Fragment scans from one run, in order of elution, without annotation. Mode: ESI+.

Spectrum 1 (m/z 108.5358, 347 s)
86.007/43, 87.007/67, 95.012/48, 96.010/100, 105.019/45

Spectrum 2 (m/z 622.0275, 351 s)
245.948/3, 246.921/3, 289.945/7, 290.919/4, 352.946/3, 393.973/5, 455.986/8, 540.008/4, 585.332/3, 622.030/100

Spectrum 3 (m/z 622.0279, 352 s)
188.012/4, 247.931/3, 292.937/4, 380.009/3, 411.074/3, 477.986/2, 501.951/3, 540.001/6, 558.022/5, 622.031/100

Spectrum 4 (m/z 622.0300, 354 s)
203.975/3, 247.938/3, 289.940/3, 322.943/3, 398.987/2, 432.873/3, 455.986/3, 519.916/3, 540.001/4, 622.027/100

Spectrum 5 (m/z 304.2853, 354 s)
84.041/10, 122.082/32, 183.014/10, 229.994/18, 256.257/36, 257.016/12, 257.264/17, 267.024/12, 293.006/12, 304.281/100

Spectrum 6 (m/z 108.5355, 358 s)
77.995/17, 87.004/100, 89.952/31, 90.911/30, 98.011/22, 105.018/26, 106.923/12

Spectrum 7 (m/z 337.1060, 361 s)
136.936/10, 190.086/9, 219.964/10, 250.975/12, 282.927/9, 313.085/11, 331.223/10, 332.045/9, 334.884/8, 337.106/100

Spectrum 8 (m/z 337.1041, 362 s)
183.023/8, 201.990/10, 244.897/9, 265.128/10, 306.044/12, 323.954/9, 331.213/11, 333.940/8, 335.221/13, 337.104/100

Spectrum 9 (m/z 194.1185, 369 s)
84.960/19, 116.996/10, 135.045/16, 152.021/12, 157.013/24, 157.924/11, 168.975/14, 171.965/11, 184.986/14, 194.121/100

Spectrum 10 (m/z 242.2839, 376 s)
96.085/58, 126.026/64, 166.054/64, 179.033/94, 183.015/85, 199.153/100, 225.049/79, 231.005/33, 235.917/39

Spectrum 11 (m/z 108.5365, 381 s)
96.009/89, 97.027/68, 99.013/100, 106.037/81

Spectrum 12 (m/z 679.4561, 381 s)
231.970/9, 322.901/13, 467.988/12, 501.389/14, 553.857/8, 583.786/9, 587.036/8, 605.500/10, 618.814/8, 679.455/100

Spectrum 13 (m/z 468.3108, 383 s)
104.106/28, 124.998/10, 184.073/63, 196.905/9, 212.211/10, 280.970/8, 323.896/10, 441.165/8, 450.294/15, 468.305/100

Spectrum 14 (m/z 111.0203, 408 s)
86.014/18, 87.004/100, 88.005/11, 96.010/79, 97.008/30, 98.008/9, 99.011/79, 103.017/34

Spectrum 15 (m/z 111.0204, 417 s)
87.003/100, 88.024/20, 91.022/29, 97.008/32, 99.015/72, 100.011/43, 106.014/77, 109.019/34

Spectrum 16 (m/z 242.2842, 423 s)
85.102/9, 110.069/15, 133.974/14, 155.032/15, 175.025/6, 186.989/10, 219.005/16, 221.162/17, 237.107/13, 242.282/100

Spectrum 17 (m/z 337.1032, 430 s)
121.951/9, 139.036/7, 193.005/8, 240.904/9, 242.905/9, 246.058/9, 250.870/9, 284.984/12, 306.887/7, 337.104/100

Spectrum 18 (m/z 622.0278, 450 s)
180.979/4, 254.927/4, 398.056/4, 411.970/5, 455.987/6, 475.992/5, 540.008/15, 560.309/6, 620.369/9, 622.029/100

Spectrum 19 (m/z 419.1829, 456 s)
85.100/12, 119.090/11, 212.942/11, 232.974/11, 366.388/10, 370.928/10, 383.318/11, 389.269/17, 389.788/10, 419.183/100

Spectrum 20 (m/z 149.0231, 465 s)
116.956/9, 121.030/8, 127.041/8, 128.019/6, 139.988/8, 149.021/100

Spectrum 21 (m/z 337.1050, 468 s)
125.096/10, 225.982/15, 227.088/18, 270.983/11, 301.215/14, 306.149/12, 309.909/12, 309.951/12, 316.090/12, 337.105/100

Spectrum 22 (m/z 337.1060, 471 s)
241.918/10, 271.861/10, 281.946/11, 282.993/13, 286.961/12, 294.011/11, 294.813/10, 300.022/14, 315.028/12, 337.105/100

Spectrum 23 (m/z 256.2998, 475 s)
79.054/11, 80.952/11, 85.102/11, 141.166/15, 193.930/12, 204.969/13, 213.266/11, 239.056/13, 245.093/13, 256.299/100

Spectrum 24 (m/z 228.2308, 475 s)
115.959/8, 153.955/11, 163.010/7, 163.966/6, 183.985/11, 205.122/13, 206.032/7, 208.967/10, 222.062/7, 228.234/100

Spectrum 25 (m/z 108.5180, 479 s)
87.041/30, 94.007/25, 95.000/33, 96.009/100

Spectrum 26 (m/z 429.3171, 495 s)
86.097/10, 180.965/11, 225.996/10, 241.918/10, 284.013/10, 290.350/11, 339.189/13, 375.907/10, 399.783/16, 429.318/100

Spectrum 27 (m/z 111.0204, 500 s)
87.004/29, 88.005/48, 97.009/100, 98.007/70, 99.012/97, 100.013/65, 101.014/66, 106.012/47, 107.013/31, 109.021/60

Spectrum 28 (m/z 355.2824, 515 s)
140.142/8, 158.144/10, 184.069/14, 185.080/9, 282.267/9, 328.077/10, 328.939/8, 334.913/8, 337.184/9, 355.280/100

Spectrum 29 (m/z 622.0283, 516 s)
274.938/5, 287.949/8, 386.975/5, 393.974/7, 477.989/6, 540.003/13, 619.354/5, 619.399/7, 620.376/5, 622.030/100

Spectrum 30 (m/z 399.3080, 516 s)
235.903/7, 264.902/10, 325.929/9, 336.874/8, 337.205/23, 339.220/14, 352.970/7, 357.228/9, 379.783/7, 399.309/100

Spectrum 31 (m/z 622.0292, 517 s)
208.923/7, 247.930/17, 393.977/10, 415.159/8, 475.997/7, 529.973/7, 619.377/8, 620.378/7, 620.445/8, 622.029/100

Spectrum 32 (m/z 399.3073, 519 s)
113.978/5, 115.032/7, 125.002/9, 171.041/7, 189.009/5, 248.947/11, 316.986/6, 333.254/6, 339.222/15, 399.310/100

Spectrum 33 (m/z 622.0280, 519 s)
332.898/5, 349.947/5, 393.974/4, 413.975/5, 498.651/4, 540.011/11, 569.029/5, 619.363/5, 619.441/6, 622.029/100

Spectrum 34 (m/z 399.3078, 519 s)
125.000/13, 195.106/13, 236.910/10, 239.968/11, 270.928/10, 339.212/18, 352.972/10, 362.007/11, 386.998/11, 399.312/100

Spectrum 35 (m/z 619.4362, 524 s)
138.056/3, 167.021/3, 169.017/3, 245.936/4, 389.296/3, 403.868/3, 477.342/4, 539.191/3, 558.023/4, 619.440/100

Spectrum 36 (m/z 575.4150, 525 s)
161.020/3, 407.920/5, 478.331/4, 479.334/5, 481.720/3, 499.361/3, 515.095/3, 538.005/3, 546.632/3, 575.415/100

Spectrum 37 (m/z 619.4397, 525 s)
280.941/4, 331.953/6, 455.981/8, 515.609/5, 540.008/7, 562.849/6, 610.820/4, 616.502/5, 617.398/5, 619.440/100

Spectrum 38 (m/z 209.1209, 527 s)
81.069/12, 91.050/11, 118.999/11, 125.988/14, 131.001/18, 143.996/17, 162.009/17, 167.025/22, 184.953/11, 209.119/100

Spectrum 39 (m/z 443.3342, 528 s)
206.922/3, 374.158/3, 382.004/4, 389.900/4, 399.259/4, 420.754/4, 422.151/4, 433.500/5, 439.840/3, 443.334/100

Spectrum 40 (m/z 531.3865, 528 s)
184.070/5, 361.204/6, 401.264/6, 417.227/6, 437.205/6, 445.764/6, 461.193/6, 513.961/8, 517.150/7, 531.390/100

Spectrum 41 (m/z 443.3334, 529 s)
139.026/4, 143.968/3, 239.230/3, 256.125/3, 260.841/3, 337.197/3, 359.152/4, 389.057/4, 440.844/4, 443.336/100

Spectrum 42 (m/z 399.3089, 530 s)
143.005/4, 188.996/3, 218.931/4, 271.956/4, 339.231/3, 373.294/3, 382.911/3, 386.803/5, 397.311/5, 399.308/100

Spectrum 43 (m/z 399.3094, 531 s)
281.905/14, 313.205/15, 317.203/14, 335.206/14, 339.218/16, 353.881/12, 355.226/12, 357.232/14, 360.805/12, 399.308/100

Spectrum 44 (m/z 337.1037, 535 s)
120.968/16, 157.101/11, 166.979/11, 202.031/9, 288.871/9, 295.139/10, 295.233/9, 302.879/8, 308.914/9, 337.101/100

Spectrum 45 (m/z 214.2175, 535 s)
102.962/12, 114.987/7, 143.989/5, 144.073/4, 145.003/11, 149.939/10, 153.930/11, 193.120/6, 210.917/5, 214.216/100

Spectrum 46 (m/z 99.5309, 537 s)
74.938/24, 86.022/40, 96.009/35, 97.011/100

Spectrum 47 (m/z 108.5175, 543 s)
87.005/100, 96.008/43, 98.015/46, 98.939/22, 105.011/21

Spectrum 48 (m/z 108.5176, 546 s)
87.003/88, 88.006/85, 94.009/100, 96.005/94, 98.009/97, 105.003/32

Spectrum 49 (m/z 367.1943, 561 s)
184.074/15, 186.081/15, 227.054/11, 250.919/17, 260.111/11, 278.232/12, 336.182/20, 357.307/15, 365.131/28, 367.189/100

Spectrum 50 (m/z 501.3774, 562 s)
109.099/5, 209.078/5, 217.024/5, 239.230/5, 319.106/4, 439.856/4, 460.238/5, 466.170/4, 491.225/5, 501.378/100

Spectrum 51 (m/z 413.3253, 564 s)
297.356/8, 327.137/8, 337.209/23, 338.882/7, 339.222/12, 345.214/11, 365.253/7, 404.968/6, 411.772/12, 413.330/100

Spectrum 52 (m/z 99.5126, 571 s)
87.004/20, 87.979/25, 88.022/37, 91.018/18, 97.010/100, 97.028/26

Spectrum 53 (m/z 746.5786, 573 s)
124.999/5, 184.074/100, 185.079/11, 577.533/3, 605.547/2, 746.572/40

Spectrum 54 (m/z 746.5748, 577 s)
124.996/3, 184.074/100, 184.106/2, 185.079/6, 577.525/6, 605.566/3, 746.575/33

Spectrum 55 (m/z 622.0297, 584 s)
245.945/5, 289.952/9, 295.108/5, 329.952/5, 413.980/8, 476.009/10, 477.986/5, 540.010/11, 619.374/14, 622.027/100

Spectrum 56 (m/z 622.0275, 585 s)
182.971/5, 247.938/8, 266.899/5, 339.291/6, 455.995/9, 476.001/5, 540.002/8, 550.705/5, 619.354/12, 622.030/100

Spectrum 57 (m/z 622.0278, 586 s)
156.008/8, 204.961/9, 351.972/22, 393.972/14, 415.993/9, 451.032/9, 540.000/9, 619.281/8, 620.374/10, 622.026/100

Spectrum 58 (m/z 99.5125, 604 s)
87.003/30, 89.006/13, 97.010/100, 98.004/36

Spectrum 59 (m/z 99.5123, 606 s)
84.022/17, 87.008/39, 88.003/74, 97.011/100, 98.007/72

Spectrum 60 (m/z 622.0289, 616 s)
117.090/9, 175.135/8, 233.185/10, 245.935/13, 254.927/13, 311.947/10, 413.976/8, 540.013/12, 619.358/16, 622.029/100

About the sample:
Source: Mus musculus
MS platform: maXis
Material: fetal intestine
Title: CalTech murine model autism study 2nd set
